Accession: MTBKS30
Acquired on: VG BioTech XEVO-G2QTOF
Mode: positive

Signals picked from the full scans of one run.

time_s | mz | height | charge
37 | 97.968 | 5.5e1 | -
49 | 122.924 | 1.9e3 | -
49 | 206.886 | 9.9e2 | -
49 | 124.923 | 3.4e2 | -
57 | 381.079 | 1.9e3 | 1
60 | 382.066 | 7.1e1 | -
64 | 76.023 | 7.4e1 | -
66 | 179.046 | 2.1e2 | -
66 | 162.023 | 1.3e2 | -
67 | 308.092 | 1.6e2 | -
68 | 76.022 | 6.8e1 | -
69 | 179.049 | 2.2e2 | -
73 | 179.053 | 9.1e1 | -
81 | 142.030 | 6.8e1 | -
83 | 76.021 | 1.7e2 | -
83 | 309.094 | 1.1e2 | -
83 | 116.012 | 4.7e1 | -
83 | 76.023 | 1.7e2 | -
83 | 84.043 | 1.2e2 | -
83 | 170.023 | 7.7e1 | -
83 | 290.079 | 3.5e1 | -
84 | 308.092 | 9.3e2 | -
84 | 162.022 | 5.2e2 | -
84 | 233.060 | 3.0e2 | -
84 | 179.048 | 9.5e2 | -
84 | 116.016 | 2.5e2 | -
84 | 142.029 | 6.2e1 | -
85 | 309.090 | 2.1e2 | -
85 | 291.060 | 8.9e1 | -
85 | 141.052 | 2.7e1 | -
86 | 142.034 | 6.3e1 | -
91 | 111.008 | 7.1e1 | -
107 | 91.057 | 3.2e1 | -
112 | 132.104 | 1.0e2 | -
113 | 86.097 | 3.7e2 | 1
118 | 117.032 | 1.2e2 | -
118 | 135.040 | 1.2e2 | -
120 | 89.037 | 7.9e1 | -
122 | 163.039 | 5.3e2 | -
122 | 117.027 | 3.5e1 | -
